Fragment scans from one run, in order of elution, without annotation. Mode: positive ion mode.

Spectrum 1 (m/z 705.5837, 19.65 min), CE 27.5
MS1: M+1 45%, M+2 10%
705.584/100
579.364/1
453.302/1
184.074/1
96.964/4

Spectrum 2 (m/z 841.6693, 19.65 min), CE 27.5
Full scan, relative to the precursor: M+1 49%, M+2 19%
784.536/30
585.452/36
512.958/31
505.425/29
415.276/30
278.960/26
226.952/49
184.074/48
176.863/29
158.965/42
135.091/26
96.963/100
80.949/26
65.905/29

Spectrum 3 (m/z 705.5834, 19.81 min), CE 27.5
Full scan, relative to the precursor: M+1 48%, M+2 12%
705.584/100
453.303/1
226.952/1
184.074/1
96.964/2
90.977/1

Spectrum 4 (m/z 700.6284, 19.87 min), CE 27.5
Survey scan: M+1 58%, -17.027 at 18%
299.062/7
281.142/3
241.093/7
239.095/10
227.040/4
225.043/12
209.103/5
203.074/20
167.056/7
161.027/9
143.016/100
133.086/4
131.053/3
115.076/4
115.022/36
107.017/6
105.001/3
96.966/5
96.963/13
95.086/3
91.058/3
89.060/3
89.006/25
85.102/4
73.029/24
71.086/6
57.071/5
55.019/35

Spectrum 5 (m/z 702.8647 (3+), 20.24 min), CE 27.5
430.916/2
362.927/18
294.939/5
226.952/100
177.112/2
158.964/13

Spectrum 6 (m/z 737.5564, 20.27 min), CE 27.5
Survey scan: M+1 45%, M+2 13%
737.556/100
722.122/1
692.448/1
674.171/1
542.726/1
485.277/2
461.450/1
425.880/1
329.245/2
226.952/1
208.823/1
158.965/1
138.860/1
128.164/1
124.048/1
107.907/1
96.963/6
90.977/3
81.951/4
81.948/2

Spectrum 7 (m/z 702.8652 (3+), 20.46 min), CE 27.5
430.916/3
362.927/16
294.940/6
226.952/100
158.964/14

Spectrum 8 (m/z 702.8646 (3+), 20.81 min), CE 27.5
430.915/2
362.927/15
294.939/6
226.952/100
177.112/3
158.964/13

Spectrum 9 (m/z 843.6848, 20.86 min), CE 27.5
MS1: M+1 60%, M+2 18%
595.827/43
587.465/93
440.339/35
425.251/34
342.368/34
293.210/49
280.700/34
275.346/34
255.099/33
214.098/39
196.142/34
184.074/75
181.209/39
150.193/34
144.075/33
96.965/100
96.962/51
90.977/52

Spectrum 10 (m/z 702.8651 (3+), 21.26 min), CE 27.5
430.916/3
362.927/17
294.939/6
226.952/100
177.113/3
158.964/12

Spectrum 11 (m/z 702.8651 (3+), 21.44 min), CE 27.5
430.915/4
362.927/12
294.940/5
226.952/100
177.112/2
158.964/13

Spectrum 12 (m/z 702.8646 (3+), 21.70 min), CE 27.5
430.915/2
362.927/15
294.940/7
226.952/100
158.964/13

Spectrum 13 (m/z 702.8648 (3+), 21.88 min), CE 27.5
430.915/2
362.927/16
294.940/7
226.952/100
177.112/2
158.964/14

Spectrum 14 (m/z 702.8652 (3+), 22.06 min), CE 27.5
430.916/2
362.927/14
294.940/5
226.952/100
177.112/3
158.964/14

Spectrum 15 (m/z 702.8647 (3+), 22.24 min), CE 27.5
362.927/14
294.940/5
226.952/100
177.112/3
158.965/13

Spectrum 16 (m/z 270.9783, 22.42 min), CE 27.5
254.113/3
213.012/2
135.003/100
96.965/2
95.086/3
83.086/2
81.071/3
69.071/2
57.071/2

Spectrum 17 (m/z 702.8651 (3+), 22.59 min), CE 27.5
430.916/3
362.927/12
294.939/4
226.952/100
177.112/3
158.964/15

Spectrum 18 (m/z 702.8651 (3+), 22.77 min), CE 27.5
430.916/2
362.927/16
294.940/6
226.952/100
158.964/13

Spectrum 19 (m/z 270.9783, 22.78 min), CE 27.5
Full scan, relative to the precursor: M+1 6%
213.011/2
135.003/100
109.102/2
95.086/3
83.086/3
81.071/2
69.071/2

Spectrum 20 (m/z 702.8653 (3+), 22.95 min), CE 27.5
430.915/2
362.927/16
294.939/5
226.952/100
158.964/14

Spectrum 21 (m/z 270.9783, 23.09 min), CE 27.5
254.113/3
213.012/2
135.003/100
95.086/2
81.071/2

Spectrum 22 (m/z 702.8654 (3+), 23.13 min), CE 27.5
430.914/3
362.927/15
294.940/5
226.952/100
158.964/13

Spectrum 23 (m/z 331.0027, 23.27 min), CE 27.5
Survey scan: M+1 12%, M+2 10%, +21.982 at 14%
178.902/2
176.990/12
174.993/4
159.042/34
135.003/3
116.995/2
100.989/3
98.985/100
96.965/6
80.949/8
71.086/2
57.071/2

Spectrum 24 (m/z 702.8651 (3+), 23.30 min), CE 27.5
430.914/3
362.927/15
294.940/5
226.952/100
177.112/2
158.964/14

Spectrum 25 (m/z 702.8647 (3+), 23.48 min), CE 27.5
430.915/3
362.927/14
294.940/6
226.952/100
177.113/2
158.965/13

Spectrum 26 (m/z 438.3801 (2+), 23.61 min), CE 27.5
860.210/3
243.942/7
239.149/80
227.201/4
226.952/12
216.923/36
195.124/9
177.113/12
175.955/6
158.964/20
151.097/10
149.118/15
133.086/100
107.967/24
107.071/7
106.951/3
98.920/7
96.965/6
96.962/4
90.977/32
89.060/72
87.045/3
85.102/4
80.949/40
71.086/8
65.759/21
65.757/5
62.983/3

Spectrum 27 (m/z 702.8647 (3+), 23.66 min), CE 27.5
430.915/3
362.927/16
294.940/5
226.952/100
177.113/2
158.964/15

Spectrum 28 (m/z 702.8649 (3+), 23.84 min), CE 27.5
430.917/3
362.927/14
294.939/5
226.952/100
177.112/3
158.964/12

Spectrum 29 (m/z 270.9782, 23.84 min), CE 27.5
254.113/3
135.003/100
96.963/3
95.086/3
81.071/2

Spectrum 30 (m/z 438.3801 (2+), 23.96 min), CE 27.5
601.427/3
421.355/3
374.678/3
266.457/3
243.943/6
239.149/78
234.894/3
227.201/5
226.952/11
216.923/31
195.123/7
177.113/17
175.954/4
159.083/4
158.964/27
151.097/14
149.117/13
133.086/100
107.967/24
107.071/7
98.920/7
96.963/9
90.977/31
89.060/75
85.102/3
80.949/37
71.086/5
65.725/25

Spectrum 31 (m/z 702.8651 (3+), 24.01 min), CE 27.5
430.916/3
362.927/17
294.939/5
226.952/100
177.112/2
158.964/12

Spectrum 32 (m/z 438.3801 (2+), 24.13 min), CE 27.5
243.942/10
239.149/82
234.894/5
233.913/5
227.201/5
226.952/9
216.923/37
195.123/7
177.112/22
175.955/4
159.083/3
158.964/26
151.097/9
149.118/18
148.936/4
133.086/100
107.967/25
107.071/6
98.919/5
96.965/7
96.962/4
90.977/28
89.060/87
85.102/7
80.949/41
71.086/8
69.071/3
65.733/25

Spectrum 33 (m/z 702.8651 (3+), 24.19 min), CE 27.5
430.915/3
362.927/14
294.940/6
226.952/100
177.113/3
158.964/12

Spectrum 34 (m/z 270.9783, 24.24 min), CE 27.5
254.113/2
213.012/2
135.003/100
95.086/3
81.070/2
69.071/2
57.071/2

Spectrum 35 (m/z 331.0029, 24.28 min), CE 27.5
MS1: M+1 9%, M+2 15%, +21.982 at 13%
176.990/10
174.993/4
159.042/31
116.995/3
100.989/3
98.985/100
96.964/7
80.949/5

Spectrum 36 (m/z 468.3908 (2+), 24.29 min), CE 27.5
886.715/3
451.364/7
283.176/39
239.149/8
221.138/3
217.107/5
216.923/18
206.895/9
195.123/6
188.928/4
177.113/31
159.082/3
158.964/5
149.118/18
133.086/99
128.954/16
121.123/4
120.988/9
107.071/8
97.102/3
96.964/10
90.977/8
89.060/100
87.045/3
85.102/7
80.949/16
71.086/11
66.166/23

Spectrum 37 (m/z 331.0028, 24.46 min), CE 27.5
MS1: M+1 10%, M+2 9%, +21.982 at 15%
178.902/3
176.990/9
174.993/4
159.042/31
100.989/2
98.985/100
96.966/3
96.962/4
80.949/6

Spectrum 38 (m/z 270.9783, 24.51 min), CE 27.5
254.113/4
135.003/100
109.102/2
96.964/2
95.086/3
83.086/2
81.071/2
57.071/3

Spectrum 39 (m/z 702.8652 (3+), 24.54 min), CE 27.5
430.916/3
362.927/18
294.940/6
226.952/100
177.112/2
158.964/14

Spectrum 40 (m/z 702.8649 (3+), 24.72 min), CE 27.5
430.915/3
362.927/19
294.939/7
226.952/100
177.113/3
158.964/11

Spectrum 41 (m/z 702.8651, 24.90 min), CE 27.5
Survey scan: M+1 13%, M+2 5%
362.927/3
294.940/2
226.952/100
158.964/27
149.118/2
133.086/5
96.963/3
90.977/17
89.060/8

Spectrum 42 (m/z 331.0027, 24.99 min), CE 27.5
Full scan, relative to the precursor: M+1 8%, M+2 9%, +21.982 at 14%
237.048/2
178.902/3
176.989/9
174.993/3
159.042/26
100.989/2
98.985/100
96.964/4
80.949/6

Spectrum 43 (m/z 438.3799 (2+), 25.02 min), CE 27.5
827.128/3
243.943/6
239.149/69
233.913/4
227.201/5
226.952/10
216.923/36
195.123/8
177.112/16
175.955/7
158.964/22
151.097/15
149.118/14
133.086/100
131.107/3
121.123/4
107.967/27
107.071/8
98.920/5
96.965/8
96.962/5
90.977/33
89.060/89
80.949/33
71.086/8
65.761/5
65.759/26
61.140/3

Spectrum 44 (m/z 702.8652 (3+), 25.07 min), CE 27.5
430.915/3
362.927/16
294.940/5
226.952/100
177.112/2
158.964/12

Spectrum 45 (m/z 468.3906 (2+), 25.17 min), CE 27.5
850.142/4
567.089/3
283.175/37
264.929/5
264.753/4
257.248/4
239.150/5
216.923/19
206.895/5
195.123/6
177.112/26
158.965/5
149.117/18
133.086/95
128.954/22
121.123/7
120.988/5
107.071/9
97.102/5
96.965/5
90.977/10
89.060/100
85.102/10
80.949/19
71.086/12
66.357/4
66.350/12
66.348/8

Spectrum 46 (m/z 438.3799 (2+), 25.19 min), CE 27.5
835.818/3
744.622/3
243.942/4
239.149/77
233.914/4
227.201/4
226.952/10
216.923/33
195.123/10
177.113/19
175.955/6
158.964/29
151.097/13
149.117/13
133.086/100
121.123/4
107.967/20
107.071/5
98.919/5
96.965/4
90.977/37
89.060/87
85.102/5
80.949/46
71.086/5
69.071/4
66.349/16
62.983/4

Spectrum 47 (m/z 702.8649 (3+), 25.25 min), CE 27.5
430.914/3
362.927/14
294.939/6
226.952/100
158.964/13

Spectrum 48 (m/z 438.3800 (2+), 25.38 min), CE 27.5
755.986/3
576.907/3
243.942/10
239.149/72
233.913/3
227.201/5
226.952/11
216.923/30
195.123/6
177.113/19
175.955/5
158.964/22
151.097/10
149.117/11
133.086/100
123.117/3
107.967/32
107.071/9
96.966/4
96.963/9
90.977/34
89.060/85
85.102/4
80.949/40
71.086/8
65.693/12
65.691/17
62.983/4

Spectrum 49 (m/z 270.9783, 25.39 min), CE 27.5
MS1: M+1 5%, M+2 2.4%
254.113/4
217.196/2
213.012/3
135.003/100
109.102/3
96.964/3
95.086/3

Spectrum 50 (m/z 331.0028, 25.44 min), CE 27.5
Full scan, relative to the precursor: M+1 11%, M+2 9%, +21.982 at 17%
235.050/2
178.902/2
176.990/10
174.992/5
159.042/38
116.995/3
98.985/100
96.964/8
80.949/7

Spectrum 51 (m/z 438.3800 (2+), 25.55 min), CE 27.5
758.230/3
549.748/3
492.943/3
421.107/3
243.942/8
239.149/77
234.895/3
227.201/5
226.952/14
216.923/31
195.123/10
183.175/3
177.112/18
175.955/6
158.964/21
151.097/12
149.118/11
133.086/100
107.967/28
107.071/8
98.919/5
96.964/6
90.977/31
89.060/76
85.102/5
80.949/41
71.086/8
66.414/12

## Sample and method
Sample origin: Homo sapiens
Instrument: Thermo Q Exactive Orbitrap
Extract: acetonitrile phase (polar lipids)
Material: adipose tissue
Clinical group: healthy
Sample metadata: sample source: Gluteal WAT; extraction phase: ACN; chromatography: Reversed phase; Thermo Accucore C18 (150 x 2.1mm,2.6um)
Project: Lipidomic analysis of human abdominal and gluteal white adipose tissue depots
